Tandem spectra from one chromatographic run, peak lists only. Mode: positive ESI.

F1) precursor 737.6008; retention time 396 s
mz <- c(184.0737, 185.0773, 186.0786, 187.0806, 217.0184, 411.0455, 591.5240, 731.6090, 732.5586, 732.6144)
h <- c(100, 30, 24, 4, 63, 10, 2, 9, 16, 31)

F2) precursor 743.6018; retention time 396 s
mz <- c(184.0735, 185.0766, 186.0778, 217.0183, 602.5216, 732.5615, 732.6070, 736.5778, 737.5813)
h <- c(35, 8, 4, 3, 18, 3, 4, 2, 100)

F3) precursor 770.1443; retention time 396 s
mz <- c(184.0735, 185.0763, 551.5029, 573.4846, 602.5228, 697.4786, 737.5807, 743.5798, 756.5520)
h <- c(24, 5, 4, 12, 3, 19, 5, 10, 100)

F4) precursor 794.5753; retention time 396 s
mz <- c(184.0736, 185.0764, 551.5076, 573.4875, 589.5197, 611.5005, 697.4760, 735.4924, 736.5757, 737.5748, 743.5796, 756.5531, 769.5945, 770.5955, 782.5632, 792.0931)
h <- c(100, 4, 3, 4, 3, 13, 10, 16, 16, 4, 4, 55, 64, 44, 4, 3)

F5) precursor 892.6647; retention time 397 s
mz <- c(184.0732, 673.5181, 794.6017, 797.5099, 798.6055, 834.6025, 856.5842, 892.6573)
h <- c(9, 17, 12, 18, 8, 61, 100, 11)

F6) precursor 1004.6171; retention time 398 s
mz <- c(184.0737, 673.5179, 734.5705, 782.5768, 797.5120, 810.6019, 834.6048, 856.5872, 892.5731, 892.6520, 928.6021, 1004.6287)
h <- c(18, 3, 91, 2, 3, 100, 32, 17, 3, 5, 31, 29)

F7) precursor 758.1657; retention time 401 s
mz <- c(184.0733, 744.5923)
h <- c(49, 100)

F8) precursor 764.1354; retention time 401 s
mz <- c(184.0732, 185.0764, 186.0773, 579.5347, 744.5918, 757.6208, 758.5714)
h <- c(48, 14, 10, 10, 22, 4, 100)

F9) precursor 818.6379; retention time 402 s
mz <- c(184.0734, 760.5860, 798.6016, 818.6344)
h <- c(13, 100, 8, 22)

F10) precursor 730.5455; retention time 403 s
mz <- c(184.0738, 193.0139, 279.2705, 305.1392, 313.2766, 337.2759, 364.2635, 388.2726, 445.0195, 460.2847, 547.3975, 559.5108, 589.4962, 589.5189, 682.5239, 700.5267, 712.5927, 712.6222, 730.5513)
h <- c(2, 4, 4, 21, 3, 64, 29, 2, 3, 4, 3, 11, 2, 17, 3, 100, 3, 3, 20)

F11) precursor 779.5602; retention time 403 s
mz <- c(184.0717, 193.0132, 265.2692, 266.2738, 279.2685, 305.1407, 306.2877, 337.2741, 364.2589, 445.0171, 460.2797, 478.3300, 504.3459, 547.3790, 547.4084, 549.5433, 550.5596, 559.4839, 559.5099, 577.5203, 589.5204, 638.5532, 682.5189, 700.5290, 700.5746, 712.6016, 730.5413, 730.5981, 730.6218)
h <- c(5, 5, 4, 3, 5, 17, 5, 71, 27, 3, 5, 10, 9, 4, 4, 3, 5, 3, 15, 3, 38, 4, 4, 100, 6, 7, 28, 7, 5)

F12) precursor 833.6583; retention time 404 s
mz <- c(146.9819, 184.0733, 628.5381, 649.5143, 650.5209, 651.5329, 763.5935, 773.5071, 774.5147, 782.5643, 792.5806, 808.5834, 809.5872, 821.6225, 830.9565)
h <- c(4, 56, 7, 14, 75, 7, 14, 8, 86, 5, 34, 11, 5, 100, 5)

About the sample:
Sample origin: Mus musculus
Study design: Agouti mouse dams were fed control, Mediterranean or western diets before and during pregnancy and lactation. Plasma lipidomics of offspring at about 10 months of age tests whether prenatal diet changes lipid composition and metabolic risk.
Material: plasma
Method: QTOF positive mode
Treatment: Mediterranean diet (maternal)
Time: 10.4 months of age
Title: Metabolomics Workbench ST000779 - GNPS - Lipidomics pilot project for mice exposure to bisphenol A and high fat diets
Keywords: Metabolomics Workbench, ST000779, MS analysis
Repository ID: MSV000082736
